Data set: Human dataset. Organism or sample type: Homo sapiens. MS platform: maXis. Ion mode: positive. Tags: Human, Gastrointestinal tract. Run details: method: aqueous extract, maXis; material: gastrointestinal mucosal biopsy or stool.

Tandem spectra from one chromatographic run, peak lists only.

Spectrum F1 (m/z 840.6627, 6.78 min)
104.053 , 21
110.071 , 100
120.080 , 94
129.102 , 98
136.075 , 33
141.104 , 37
159.089 , 33
169.097 , 30
173.130 , 22
181.096 , 21
183.113 , 32
185.163 , 51
186.124 , 33
195.111 , 20
201.125 , 34
209.102 , 31
209.141 , 19
212.106 , 30
213.161 , 40
226.118 , 25
228.133 , 22
237.126 , 29
240.133 , 21
258.115 , 19
259.103 , 30
265.123 , 21
271.134 , 19
280.147 , 20
283.142 , 20
300.132 , 24
453.250 , 20
499.238 , 20
564.302 , 24
612.304 , 19
654.353 , 36
716.962 , 22

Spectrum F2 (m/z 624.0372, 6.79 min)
125.989 , 1
289.943 , 2
290.926 , 1
331.954 , 3
351.960 , 1
393.969 , 4
413.975 , 3
415.972 , 2
455.988 , 3
475.994 , 3
477.987 , 6
540.006 , 14
541.008 , 2
558.017 , 5
622.029 , 100
624.032 , 3

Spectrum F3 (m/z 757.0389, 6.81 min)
110.071 , 100
120.080 , 57
129.102 , 69
130.066 , 20
136.074 , 39
141.101 , 26
157.100 , 19
157.134 , 14
159.091 , 40
166.059 , 14
169.136 , 12
171.113 , 12
181.105 , 12
185.130 , 17
185.163 , 31
186.127 , 15
187.148 , 14
197.128 , 16
209.101 , 18
212.097 , 18
213.092 , 13
216.129 , 12
223.151 , 11
226.119 , 16
230.146 , 12
237.137 , 15
238.118 , 23
251.145 , 15
284.128 , 19
298.144 , 16
372.208 , 11
399.194 , 13
466.269 , 12
467.191 , 12
484.285 , 12
497.265 , 12

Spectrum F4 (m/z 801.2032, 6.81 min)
110.071 , 70
120.081 , 92
129.102 , 100
130.064 , 33
136.076 , 31
141.102 , 37
159.090 , 39
167.080 , 30
169.096 , 30
169.134 , 20
171.073 , 32
181.100 , 22
185.092 , 21
185.131 , 19
185.167 , 27
197.121 , 19
201.089 , 19
209.102 , 30
211.141 , 30
212.099 , 20
213.089 , 37
213.156 , 26
216.098 , 23
223.101 , 22
226.113 , 23
238.123 , 19
242.150 , 21
244.127 , 20
258.105 , 19
270.179 , 20
288.126 , 21
298.133 , 20
372.158 , 19
417.207 , 22
425.242 , 21
751.346 , 21

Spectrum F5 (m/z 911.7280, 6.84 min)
103.051 , 27
104.053 , 31
110.071 , 39
120.079 , 100
129.105 , 44
130.065 , 28
155.121 , 25
159.094 , 39
167.083 , 43
168.063 , 27
169.102 , 32
171.114 , 44
173.099 , 37
181.100 , 28
217.135 , 30
227.171 , 28
243.135 , 35
277.165 , 36
282.181 , 26
283.141 , 30
286.088 , 30
288.159 , 27
313.150 , 38
337.195 , 44
339.181 , 29
358.154 , 27
440.231 , 29
469.214 , 25
511.252 , 27
579.296 , 31
584.315 , 27
585.284 , 25
642.370 , 28
661.362 , 25
899.495 , 25
904.498 , 28

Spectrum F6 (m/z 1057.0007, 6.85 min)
121.088 , 39
129.103 , 100
136.077 , 31
159.089 , 46
171.073 , 28
185.160 , 34
186.122 , 28
199.101 , 32
201.119 , 28
204.082 , 25
213.087 , 64
215.100 , 45
216.094 , 36
217.121 , 44
223.154 , 34
231.101 , 31
233.169 , 25
237.133 , 50
259.086 , 34
260.112 , 31
261.153 , 25
278.120 , 26
314.145 , 26
330.144 , 25
344.160 , 34
350.223 , 30
357.231 , 25
391.128 , 32
486.227 , 31
512.795 , 28
542.236 , 32
557.312 , 32
564.326 , 27
621.309 , 27
707.364 , 32
811.783 , 33

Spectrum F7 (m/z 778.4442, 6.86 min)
103.053 , 21
110.070 , 56
120.080 , 69
121.082 , 20
129.103 , 100
130.062 , 39
132.082 , 20
136.074 , 44
159.089 , 54
160.094 , 21
171.077 , 27
183.151 , 28
197.129 , 26
202.119 , 21
213.083 , 29
215.133 , 20
217.075 , 21
237.129 , 24
240.133 , 26
250.124 , 20
254.116 , 27
256.103 , 20
266.154 , 21
270.141 , 25
288.140 , 26
296.130 , 23
298.139 , 30
299.222 , 22
428.232 , 22
484.279 , 22
485.276 , 21
502.317 , 20
551.240 , 20
622.024 , 22
676.793 , 21
728.364 , 24

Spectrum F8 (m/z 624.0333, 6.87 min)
269.937 , 1
274.927 , 1
287.950 , 1
289.945 , 2
290.927 , 1
291.934 , 1
329.961 , 1
331.955 , 2
351.959 , 1
373.966 , 1
393.971 , 4
395.967 , 1
411.980 , 1
413.977 , 2
415.974 , 2
455.988 , 4
475.995 , 5
477.991 , 7
540.005 , 16
541.004 , 2
558.017 , 5
622.029 , 100
624.033 , 3

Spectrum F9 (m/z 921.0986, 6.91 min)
104.052 , 14
112.078 , 15
120.082 , 51
129.102 , 35
130.049 , 33
136.076 , 36
147.077 , 100
159.093 , 56
183.151 , 22
213.090 , 14
226.121 , 23
227.102 , 14
231.123 , 16
243.131 , 15
244.095 , 20
245.098 , 23
246.145 , 50
258.111 , 47
293.112 , 17
328.139 , 19
341.178 , 14
344.165 , 37
364.155 , 16
369.139 , 14
370.140 , 14
386.179 , 19
413.191 , 20
431.184 , 16
504.249 , 20
542.224 , 21
542.255 , 16
627.377 , 14
707.284 , 27
707.320 , 20
759.385 , 15
820.389 , 18

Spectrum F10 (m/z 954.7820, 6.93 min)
102.049 , 30
104.054 , 40
120.082 , 71
129.102 , 54
130.065 , 74
136.074 , 66
159.090 , 85
187.104 , 23
211.112 , 26
228.133 , 59
230.114 , 100
231.099 , 88
232.105 , 26
235.138 , 26
240.098 , 24
245.093 , 83
247.096 , 22
248.123 , 83
249.125 , 23
258.108 , 56
261.155 , 25
280.175 , 25
329.173 , 23
344.164 , 44
345.173 , 28
369.150 , 28
373.133 , 23
421.168 , 23
484.150 , 26
542.225 , 38
574.294 , 30
630.270 , 28
667.348 , 26
707.311 , 22
740.881 , 25
820.381 , 23

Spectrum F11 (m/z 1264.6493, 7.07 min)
118.111 , 18
120.083 , 45
129.102 , 100
159.091 , 17
169.101 , 23
171.111 , 18
185.160 , 19
186.121 , 17
187.152 , 23
212.094 , 30
213.082 , 22
226.114 , 18
226.156 , 20
247.129 , 19
284.120 , 29
320.130 , 17
330.182 , 18
345.173 , 19
348.197 , 21
386.219 , 20
425.199 , 19
427.176 , 18
477.246 , 19
484.179 , 24
581.320 , 18
581.356 , 17
638.327 , 17
654.346 , 17
769.444 , 21
811.837 , 21
834.655 , 22
879.448 , 19
890.494 , 18
894.496 , 28
897.473 , 22
1063.545 , 19

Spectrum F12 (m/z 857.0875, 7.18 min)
120.079 , 100
121.083 , 26
126.055 , 19
129.102 , 68
132.081 , 23
136.073 , 81
141.101 , 22
147.090 , 19
159.093 , 84
160.092 , 18
173.128 , 26
175.072 , 20
181.104 , 20
183.145 , 24
187.088 , 23
187.108 , 31
187.141 , 20
201.119 , 23
207.108 , 22
212.102 , 25
213.086 , 29
226.119 , 22
227.100 , 24
227.160 , 21
228.114 , 22
228.133 , 19
231.117 , 21
249.124 , 23
259.111 , 19
275.137 , 19
284.139 , 21
299.160 , 22
326.152 , 25
373.176 , 38
378.163 , 21
605.328 , 18

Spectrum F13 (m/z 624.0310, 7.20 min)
269.937 , 1
289.943 , 1
329.958 , 1
331.952 , 2
351.961 , 1
393.972 , 3
413.977 , 2
415.970 , 2
455.986 , 3
457.981 , 1
475.992 , 4
477.989 , 5
540.006 , 14
541.008 , 2
558.018 , 5
622.030 , 100
624.031 , 3

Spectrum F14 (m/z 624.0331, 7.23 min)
125.991 , 1
269.936 , 1
289.945 , 1
291.939 , 1
331.954 , 2
351.960 , 2
353.956 , 1
373.964 , 1
393.968 , 3
395.967 , 1
413.976 , 2
415.973 , 2
455.986 , 3
457.981 , 1
475.995 , 4
477.989 , 6
478.980 , 1
540.006 , 14
541.009 , 2
558.015 , 4
622.029 , 100
624.034 , 3

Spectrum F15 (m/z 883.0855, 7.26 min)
101.066 , 20
102.053 , 21
115.056 , 15
120.079 , 100
129.102 , 66
136.075 , 46
157.095 , 25
157.134 , 22
158.090 , 20
159.087 , 16
173.127 , 20
181.100 , 15
185.091 , 16
187.072 , 15
199.103 , 18
200.136 , 21
201.121 , 22
205.100 , 33
215.138 , 18
216.098 , 26
216.136 , 15
221.133 , 17
258.148 , 16
277.112 , 17
284.127 , 15
286.135 , 22
298.171 , 16
328.100 , 15
329.182 , 18
372.176 , 15
434.219 , 15
564.288 , 17
625.833 , 15
688.424 , 18
716.436 , 17
823.521 , 17

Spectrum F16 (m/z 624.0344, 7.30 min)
287.946 , 1
289.942 , 2
290.928 , 1
331.954 , 3
351.959 , 1
393.970 , 4
395.966 , 1
413.976 , 2
415.972 , 2
455.988 , 4
475.994 , 5
477.988 , 6
540.004 , 15
541.007 , 1
558.015 , 6
622.028 , 100
624.032 , 3

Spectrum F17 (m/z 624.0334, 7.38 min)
269.936 , 1
287.947 , 1
289.942 , 1
290.926 , 1
291.940 , 1
331.954 , 3
333.950 , 1
351.960 , 2
393.970 , 4
413.976 , 3
415.972 , 2
455.986 , 3
457.982 , 1
475.992 , 3
477.988 , 7
540.006 , 16
541.009 , 2
558.016 , 6
622.029 , 100
624.034 , 3

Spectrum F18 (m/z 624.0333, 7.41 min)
125.991 , 1
269.936 , 1
287.947 , 1
289.944 , 2
290.931 , 1
329.959 , 1
331.953 , 3
351.959 , 2
373.966 , 1
393.970 , 4
413.975 , 2
415.974 , 2
455.986 , 4
457.982 , 1
475.993 , 4
477.989 , 6
540.006 , 14
541.009 , 2
558.017 , 5
559.019 , 1
622.029 , 100
624.033 , 3

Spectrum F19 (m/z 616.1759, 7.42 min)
146.105 , 7
147.116 , 6
153.058 , 6
159.074 , 6
169.093 , 6
209.117 , 6
210.110 , 6
211.143 , 8
214.918 , 7
271.966 , 8
273.923 , 7
288.860 , 6
290.928 , 6
313.218 , 7
319.102 , 6
329.963 , 6
351.033 , 7
356.836 , 7
375.892 , 6
377.872 , 6
387.355 , 7
406.810 , 6
454.684 , 7
486.836 , 6
498.129 , 12
500.158 , 7
540.006 , 6
543.865 , 6
548.189 , 6
555.164 , 8
557.163 , 51
558.163 , 21
559.154 , 9
595.829 , 6
614.180 , 11
616.173 , 100

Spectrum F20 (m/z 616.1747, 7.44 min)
152.052 , 2
170.904 , 2
196.948 , 1
200.924 , 2
226.164 , 2
239.828 , 2
246.985 , 2
268.871 , 2
283.176 , 2
284.871 , 2
313.056 , 2
352.039 , 2
353.790 , 2
364.211 , 2
393.967 , 2
404.928 , 2
406.057 , 2
482.783 , 2
498.155 , 6
499.153 , 3
510.439 , 2
530.070 , 1
533.196 , 2
533.375 , 2
540.005 , 2
543.121 , 2
543.161 , 3
555.167 , 3
556.150 , 2
557.162 , 37
557.272 , 3
558.028 , 2
558.163 , 16
559.174 , 3
614.176 , 7
616.176 , 100

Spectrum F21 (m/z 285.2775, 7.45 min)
77.923 , 59
91.056 , 52
101.950 , 55
102.093 , 80
107.899 , 56
110.968 , 57
127.983 , 63
130.998 , 52
132.081 , 56
133.961 , 56
135.045 , 59
135.114 , 59
137.097 , 53
140.895 , 53
144.089 , 75
149.008 , 58
156.012 , 68
156.973 , 53
157.090 , 66
171.927 , 60
196.032 , 58
197.892 , 68
200.212 , 55
200.893 , 54
207.867 , 60
207.975 , 54
208.971 , 65
210.875 , 70
226.255 , 100
227.754 , 59
241.805 , 56
243.164 , 58
258.922 , 54
270.280 , 68
273.838 , 62
283.208 , 58

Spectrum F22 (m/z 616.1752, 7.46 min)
129.101 , 1
138.060 , 1
153.102 , 1
164.049 , 1
250.852 , 1
273.072 , 1
285.257 , 1
310.116 , 1
332.137 , 1
345.942 , 1
416.940 , 1
476.870 , 1
480.699 , 1
495.811 , 1
496.158 , 1
498.151 , 7
499.145 , 1
500.166 , 1
528.134 , 1
543.148 , 1
544.156 , 1
545.169 , 1
554.851 , 1
555.168 , 3
555.460 , 1
556.157 , 2
557.040 , 1
557.163 , 44
558.165 , 17
559.172 , 4
598.164 , 1
599.172 , 1
601.150 , 1
606.204 , 1
614.179 , 10
616.175 , 100

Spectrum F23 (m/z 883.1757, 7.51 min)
110.070 , 59
120.080 , 98
121.084 , 31
129.102 , 100
136.075 , 64
141.068 , 28
155.086 , 32
157.059 , 31
159.087 , 37
169.096 , 33
173.129 , 46
187.075 , 39
187.146 , 44
198.088 , 44
199.107 , 29
200.108 , 33
213.087 , 63
216.096 , 63
230.108 , 52
233.087 , 35
259.110 , 34
260.116 , 31
315.165 , 29
327.172 , 36
356.148 , 34
414.239 , 29
469.249 , 40
474.256 , 31
478.257 , 30
527.305 , 32
552.306 , 32
616.154 , 32
630.934 , 29
716.441 , 35
824.010 , 44
841.392 , 30

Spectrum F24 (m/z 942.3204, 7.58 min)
120.079 , 100
129.100 , 98
136.071 , 40
141.061 , 39
143.118 , 36
144.076 , 32
157.103 , 29
158.096 , 36
159.072 , 33
159.091 , 36
181.062 , 34
183.147 , 31
204.094 , 35
205.071 , 29
213.086 , 35
215.051 , 31
215.136 , 32
216.101 , 61
216.148 , 29
228.128 , 40
231.107 , 29
235.115 , 29
259.096 , 40
297.146 , 30
326.185 , 29
344.098 , 34
403.717 , 36
427.220 , 29
469.227 , 33
616.181 , 85
698.725 , 40
711.339 , 29
716.445 , 35
716.951 , 41
773.491 , 43
889.005 , 42

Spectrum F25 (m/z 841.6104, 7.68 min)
110.072 , 35
120.079 , 100
129.065 , 23
129.101 , 90
136.075 , 88
143.115 , 24
157.097 , 23
159.093 , 35
160.090 , 24
169.136 , 28
171.107 , 36
172.073 , 22
183.107 , 24
183.152 , 22
185.163 , 22
197.097 , 30
197.128 , 22
203.123 , 26
213.092 , 45
215.146 , 22
228.175 , 22
233.158 , 27
235.114 , 37
235.146 , 24
242.149 , 22
243.131 , 26
251.121 , 23
256.131 , 24
285.138 , 39
315.130 , 55
326.174 , 27
365.191 , 23
474.212 , 22
567.304 , 26
591.288 , 22
600.328 , 22

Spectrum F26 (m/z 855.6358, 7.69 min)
101.073 , 19
120.078 , 35
121.083 , 22
129.102 , 100
136.075 , 46
141.068 , 21
159.088 , 38
171.112 , 24
185.087 , 25
191.112 , 29
195.111 , 26
197.139 , 25
215.145 , 40
229.122 , 29
230.164 , 19
242.145 , 40
243.059 , 22
244.140 , 20
254.146 , 27
277.117 , 20
285.134 , 22
312.144 , 22
344.239 , 23
355.149 , 20
386.178 , 19
403.225 , 23
421.273 , 24
491.191 , 18
523.210 , 19
525.254 , 20
545.293 , 18
551.352 , 21
616.170 , 34
620.529 , 23
698.384 , 23
769.782 , 22

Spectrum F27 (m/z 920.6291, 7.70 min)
101.072 , 29
110.069 , 44
120.079 , 100
129.101 , 78
130.066 , 24
136.074 , 87
138.060 , 29
157.063 , 27
157.128 , 39
159.124 , 27
171.110 , 34
183.150 , 43
185.087 , 25
185.126 , 43
191.058 , 26
204.135 , 34
215.098 , 28
216.096 , 26
240.130 , 34
242.148 , 51
244.098 , 38
284.193 , 61
298.118 , 25
298.187 , 26
314.120 , 25
314.173 , 28
315.132 , 32
326.171 , 38
341.218 , 25
386.208 , 25
419.231 , 25
455.218 , 25
472.270 , 29
496.255 , 25
596.304 , 27
622.035 , 25

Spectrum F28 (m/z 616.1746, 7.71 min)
127.051 , 1
143.089 , 1
229.118 , 1
234.066 , 1
332.234 , 1
350.910 , 1
447.326 , 1
457.996 , 1
478.055 , 1
484.877 , 1
498.153 , 6
498.201 , 1
498.949 , 1
499.145 , 2
500.175 , 1
516.086 , 1
520.004 , 1
525.567 , 1
543.144 , 2
555.156 , 4
556.167 , 3
557.162 , 42
558.025 , 1
558.166 , 15
558.234 , 2
558.909 , 1
559.167 , 5
560.169 , 1
580.197 , 1
598.152 , 2
599.163 , 1
601.363 , 1
614.052 , 1
614.177 , 8
614.284 , 2
616.174 , 100

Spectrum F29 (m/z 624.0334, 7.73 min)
125.990 , 1
247.932 , 1
290.930 , 1
329.958 , 1
331.955 , 2
351.960 , 2
373.965 , 1
393.969 , 4
395.966 , 1
413.976 , 3
415.973 , 2
455.987 , 4
457.977 , 1
475.992 , 4
477.988 , 6
478.985 , 1
540.005 , 13
541.006 , 2
558.017 , 4
622.029 , 100
624.032 , 3

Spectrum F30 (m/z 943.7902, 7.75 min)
110.067 , 49
120.081 , 100
129.102 , 37
136.075 , 47
158.121 , 27
159.092 , 26
172.071 , 35
183.120 , 27
186.123 , 26
187.072 , 28
188.095 , 27
198.090 , 44
201.125 , 39
215.140 , 34
231.118 , 47
232.110 , 25
239.155 , 25
244.098 , 42
260.145 , 29
286.136 , 38
329.154 , 26
342.188 , 27
354.173 , 25
392.165 , 28
421.243 , 27
508.272 , 25
531.262 , 29
564.284 , 25
576.284 , 27
708.361 , 29
716.447 , 37
716.949 , 26
773.997 , 25
823.501 , 26
824.515 , 40
907.455 , 25

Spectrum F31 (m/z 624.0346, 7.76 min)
269.937 , 1
289.944 , 2
331.954 , 2
351.961 , 2
373.962 , 1
393.971 , 4
395.963 , 1
413.975 , 3
415.971 , 3
455.988 , 4
457.983 , 1
475.993 , 4
477.989 , 7
540.006 , 15
541.009 , 2
558.017 , 6
622.029 , 100
624.033 , 4

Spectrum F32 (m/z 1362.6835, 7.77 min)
120.081 , 48
129.068 , 31
136.079 , 28
139.050 , 21
171.076 , 22
200.104 , 29
201.122 , 25
230.118 , 22
233.167 , 23
243.134 , 23
258.114 , 22
270.140 , 21
276.136 , 26
292.091 , 29
302.078 , 100
320.098 , 68
367.189 , 22
381.248 , 22
387.166 , 21
415.162 , 83
416.161 , 33
417.188 , 28
433.174 , 58
434.190 , 30
435.188 , 27
446.284 , 23
484.248 , 88
485.258 , 30
587.263 , 31
599.297 , 28
644.281 , 52
645.293 , 39
761.299 , 65
772.343 , 30
795.433 , 21
919.426 , 29

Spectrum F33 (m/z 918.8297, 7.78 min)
120.082 , 100
129.102 , 51
130.103 , 32
136.076 , 92
155.082 , 23
157.135 , 22
171.075 , 22
183.149 , 29
184.160 , 24
185.100 , 27
185.134 , 40
192.097 , 23
197.126 , 29
201.128 , 24
204.129 , 35
211.143 , 25
212.102 , 23
221.136 , 28
234.125 , 22
242.149 , 30
244.090 , 47
257.163 , 26
286.136 , 25
301.160 , 22
314.114 , 36
326.176 , 33
355.232 , 22
355.267 , 27
413.228 , 22
454.237 , 58
469.276 , 25
591.264 , 31
716.966 , 22
795.406 , 22
796.394 , 22
900.785 , 26

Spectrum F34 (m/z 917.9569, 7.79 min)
102.048 , 21
104.055 , 20
110.069 , 28
119.048 , 36
120.083 , 100
129.101 , 74
136.077 , 68
157.134 , 25
159.093 , 22
160.087 , 20
171.112 , 20
172.108 , 23
183.153 , 27
185.123 , 30
197.127 , 20
197.166 , 20
201.131 , 21
203.062 , 23
204.089 , 19
215.141 , 28
217.137 , 41
244.095 , 50
249.124 , 38
265.108 , 21
271.108 , 19
284.194 , 33
288.134 , 29
314.115 , 20
326.172 , 29
341.204 , 33
364.674 , 22
372.166 , 19
410.251 , 21
426.259 , 19
520.229 , 23
794.397 , 20

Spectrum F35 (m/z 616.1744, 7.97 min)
130.103 , 3
152.048 , 3
195.072 , 3
199.133 , 3
211.155 , 3
249.001 , 3
252.979 , 2
258.887 , 3
269.040 , 3
322.928 , 3
353.289 , 3
375.153 , 3
442.965 , 3
454.752 , 3
474.979 , 3
475.980 , 3
485.109 , 3
498.149 , 4
498.510 , 2
524.656 , 2
539.148 , 2
540.014 , 3
541.022 , 3
543.162 , 3
548.017 , 3
555.165 , 7
557.164 , 48
558.161 , 13
558.621 , 2
559.162 , 5
559.241 , 6
562.646 , 2
570.163 , 3
592.205 , 3
614.173 , 9
616.177 , 100

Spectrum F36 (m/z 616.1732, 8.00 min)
104.050 , 4
120.061 , 4
141.098 , 4
143.063 , 4
201.127 , 4
211.192 , 5
245.080 , 4
249.937 , 4
292.976 , 4
309.122 , 4
309.154 , 4
312.198 , 4
331.203 , 4
339.246 , 4
393.975 , 6
394.994 , 4
411.087 , 4
457.052 , 4
462.196 , 5
463.290 , 4
472.932 , 4
475.999 , 4
477.983 , 4
499.156 , 5
501.301 , 4
522.736 , 4
540.005 , 8
543.127 , 5
555.164 , 9
556.176 , 5
557.164 , 50
558.006 , 4
558.163 , 21
574.408 , 5
614.175 , 7
616.177 , 100

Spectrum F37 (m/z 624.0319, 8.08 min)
269.936 , 1
287.948 , 1
289.943 , 2
331.954 , 3
351.961 , 2
353.959 , 1
393.970 , 4
413.977 , 3
415.970 , 3
455.987 , 3
457.984 , 1
475.994 , 4
477.989 , 6
478.989 , 1
540.005 , 16
541.006 , 2
558.016 , 5
559.018 , 1
622.029 , 100
624.032 , 3

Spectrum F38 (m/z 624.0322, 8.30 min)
269.936 , 2
289.942 , 2
290.928 , 1
291.939 , 1
331.954 , 3
351.959 , 2
353.956 , 1
393.970 , 4
395.965 , 1
413.977 , 3
415.973 , 2
455.986 , 4
475.993 , 4
477.986 , 7
540.005 , 14
541.006 , 2
558.018 , 6
559.022 , 1
622.029 , 100
624.034 , 3

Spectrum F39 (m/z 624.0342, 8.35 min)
125.990 , 2
269.938 , 1
289.942 , 2
290.928 , 1
331.955 , 2
351.959 , 2
393.971 , 4
413.974 , 3
415.971 , 3
455.989 , 4
457.982 , 1
475.995 , 5
477.988 , 7
478.989 , 2
540.007 , 17
541.008 , 2
558.018 , 6
622.029 , 100
624.036 , 3

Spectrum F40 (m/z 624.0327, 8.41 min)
269.934 , 1
287.948 , 1
289.942 , 1
290.929 , 1
331.955 , 2
333.950 , 1
351.961 , 1
393.970 , 3
395.964 , 1
413.977 , 3
415.973 , 2
455.986 , 4
457.988 , 1
475.995 , 4
477.990 , 6
540.005 , 15
541.008 , 2
558.017 , 5
622.029 , 100
624.036 , 3
